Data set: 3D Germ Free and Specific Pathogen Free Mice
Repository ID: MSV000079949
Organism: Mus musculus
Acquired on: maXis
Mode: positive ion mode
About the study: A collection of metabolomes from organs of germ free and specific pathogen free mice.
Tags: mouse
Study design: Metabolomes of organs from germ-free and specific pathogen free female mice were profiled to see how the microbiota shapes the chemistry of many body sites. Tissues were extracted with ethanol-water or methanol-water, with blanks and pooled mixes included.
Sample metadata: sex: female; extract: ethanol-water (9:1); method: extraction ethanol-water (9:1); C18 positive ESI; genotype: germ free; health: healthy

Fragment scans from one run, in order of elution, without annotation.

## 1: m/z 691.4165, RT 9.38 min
77.0085:4.9%
117.0900:6.8%
123.1196:3.3%
124.0898:3.4%
133.0869:3.6%
145.0656:3.6%
164.1173:3.4%
176.0195:3.3%
178.9750:3.2%
184.0759:8.3%
227.9174:3.2%
242.2838:3.9%
267.2337:3.4%
276.0829:3.7%
279.1177:7.5%
281.1328:4.4%
302.0805:3.8%
328.1521:3.4%
385.2199:3.2%
406.2236:3.9%
413.2733:3.4%
414.3530:3.5%
446.1956:3.2%
559.1069:3.3%
563.3768:4.9%
677.4695:3.6%
689.4442:4.2%
691.4148:100.0%

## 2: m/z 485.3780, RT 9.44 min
81.0711:10.9%
97.0649:8.2%
98.9857:7.4%
99.0826:5.8%
118.0859:7.0%
131.0857:14.5%
142.0884:5.6%
149.1401:5.6%
153.0766:7.8%
155.0084:8.9%
170.1978:6.1%
185.0762:5.8%
191.0048:7.6%
221.2300:6.4%
227.0889:5.9%
229.1074:6.1%
233.1965:6.9%
291.0546:5.8%
304.2750:5.8%
341.3053:9.7%
355.3141:6.3%
375.1659:6.1%
377.1500:5.9%
385.1186:7.0%
401.1702:7.8%
427.2260:6.4%
427.2958:7.1%
485.3781:100.0%

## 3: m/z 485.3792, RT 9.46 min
117.0943:13.7%
147.1174:8.8%
173.1277:11.6%
176.9939:20.1%
197.0848:9.9%
200.1248:13.0%
201.1103:10.1%
229.1735:11.6%
249.8388:9.0%
259.1970:10.7%
261.1786:8.6%
264.1457:12.0%
268.9032:10.5%
275.2741:8.3%
285.2875:8.3%
330.1500:10.5%
336.9825:9.0%
341.3007:17.8%
373.3044:8.8%
377.2014:9.8%
389.3430:8.3%
419.3815:8.8%
429.2538:8.6%
429.3979:11.8%
441.3390:9.0%
471.3576:9.0%
483.3591:12.2%
485.3833:100.0%

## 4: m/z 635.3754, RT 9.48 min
101.0611:15.0%
164.0714:16.4%
209.0776:41.9%
218.1509:16.7%
234.1475:16.9%
251.0909:54.4%
252.0926:26.7%
253.1165:16.9%
264.1619:15.7%
269.1004:19.1%
289.1652:15.4%
316.1537:14.7%
322.2087:18.6%
330.2403:15.4%
335.3498:16.4%
349.3736:17.2%
381.3048:15.2%
460.2631:15.0%
464.2650:15.4%
469.3615:18.1%
483.2526:15.0%
523.2543:20.6%
573.3884:21.6%
575.3563:24.0%
576.3899:22.3%
632.4147:67.9%
633.4227:36.5%
635.3767:100.0%

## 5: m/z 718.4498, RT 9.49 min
80.9530:10.6%
109.1025:11.1%
117.0926:12.1%
136.0477:10.6%
157.1016:13.1%
175.1344:17.4%
179.1106:9.9%
184.0708:11.6%
186.9549:10.7%
197.1244:11.4%
206.1423:15.7%
207.0938:10.1%
215.1441:12.3%
233.1772:23.5%
293.1983:10.4%
332.1525:22.7%
334.1665:9.6%
335.1205:9.9%
352.1771:16.4%
377.2940:9.6%
405.3746:10.4%
503.3222:9.7%
657.4270:10.4%
658.4198:17.6%
674.9998:10.6%
714.6882:9.6%
716.4324:24.1%
718.4462:100.0%

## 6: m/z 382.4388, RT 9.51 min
97.1040:12.3%
107.0854:15.4%
120.0031:10.0%
135.1173:13.1%
137.1303:13.5%
141.9651:11.0%
149.1352:10.2%
151.0762:12.7%
165.0940:12.5%
165.1732:12.5%
180.1470:10.6%
181.0713:10.2%
184.2090:9.1%
189.0045:9.4%
196.9235:9.1%
205.1987:13.7%
214.2536:30.2%
217.1714:10.0%
245.1263:10.0%
311.1476:11.4%
317.3212:11.4%
321.2568:11.4%
324.3288:25.0%
325.3170:11.2%
331.2308:11.4%
331.3322:12.7%
365.1989:9.8%
382.4356:100.0%

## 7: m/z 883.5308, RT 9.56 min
149.0624:13.1%
184.0715:8.2%
185.0572:9.7%
266.0780:11.8%
275.2313:8.9%
305.9763:8.4%
307.1805:9.8%
321.1784:11.1%
431.3073:8.7%
459.3978:9.2%
461.2488:8.4%
463.3089:8.7%
471.2233:12.5%
528.2982:14.8%
544.3431:8.2%
551.3602:13.3%
638.2969:12.5%
678.3299:9.2%
696.3774:11.3%
718.4504:9.2%
765.9881:9.2%
778.4335:10.8%
879.5768:10.5%
880.5035:8.4%
880.6097:8.7%
881.3885:8.7%
881.5184:9.8%
883.5341:100.0%

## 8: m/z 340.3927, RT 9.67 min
62.0089:3.0%
93.0685:4.2%
95.0891:5.0%
109.0672:4.1%
126.8642:4.4%
131.0014:3.4%
137.0977:4.5%
149.1012:3.6%
161.1361:4.5%
165.0838:5.7%
174.8924:4.4%
185.9262:6.8%
214.9915:4.9%
228.1484:3.7%
229.1554:4.5%
256.1496:4.8%
273.1509:3.9%
294.9606:3.2%
296.2975:5.8%
296.3347:3.8%
340.3932:100.0%

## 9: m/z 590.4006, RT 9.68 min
98.1075:9.6%
177.0910:15.3%
177.1653:9.1%
181.1622:7.6%
193.1314:9.6%
203.1847:7.9%
217.1010:8.4%
220.2168:7.2%
241.2081:7.2%
265.1456:8.5%
277.0513:7.6%
286.9384:7.4%
290.2464:12.2%
291.2399:13.3%
299.1404:7.9%
308.2597:11.3%
311.2983:10.0%
319.9611:8.4%
338.4032:9.7%
363.3208:7.4%
401.3781:8.0%
420.4038:9.2%
429.3031:7.8%
478.2789:11.6%
479.2873:9.8%
587.4383:8.1%
588.4422:12.4%
590.4006:100.0%

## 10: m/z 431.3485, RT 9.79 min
55.0648:13.1%
91.0537:12.7%
95.0891:11.5%
101.0632:12.5%
111.0064:9.7%
145.0537:10.9%
150.0567:11.1%
154.0816:9.1%
164.9843:16.1%
175.1108:9.8%
179.0362:14.3%
180.9804:10.2%
201.0821:9.3%
226.1084:14.8%
228.9991:15.6%
237.2727:12.9%
257.0350:9.1%
282.8653:10.7%
289.1653:10.9%
321.1321:12.0%
324.3139:10.9%
343.2220:10.4%
361.1796:10.6%
361.2757:10.7%
371.1530:12.5%
399.2862:9.3%
429.3239:15.0%
431.3492:100.0%

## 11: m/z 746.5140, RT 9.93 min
98.0938:49.1%
117.0933:61.6%
127.0502:50.0%
137.1048:65.0%
153.0898:54.2%
157.1042:59.2%
186.1240:66.7%
214.1356:60.8%
233.1734:50.8%
235.1525:51.7%
272.1861:57.5%
361.3044:53.3%
376.3180:62.5%
389.2530:78.3%
393.3110:50.0%
413.2704:49.1%
414.2581:55.0%
436.3837:54.2%
511.2696:51.7%
526.3741:69.2%
550.8511:55.0%
579.0324:58.3%
607.5088:65.8%
663.4568:52.5%
665.4541:75.8%
743.5224:51.7%
744.4609:100.0%
744.5304:59.2%

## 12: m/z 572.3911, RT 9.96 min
118.0837:7.3%
160.1033:7.0%
184.8870:6.7%
202.1214:10.3%
203.1299:7.5%
231.1369:6.7%
246.1420:6.8%
248.1246:36.2%
266.1372:21.3%
267.1445:11.2%
292.9603:7.2%
309.1698:7.0%
348.1422:13.6%
350.1508:9.9%
373.1741:8.3%
400.2441:17.6%
401.2531:7.8%
405.0187:7.5%
457.3078:9.1%
460.2622:27.5%
461.2671:10.7%
467.1637:7.4%
512.3773:9.8%
513.3754:7.7%
528.3004:6.9%
569.4269:19.5%
570.4080:11.2%
572.3889:100.0%
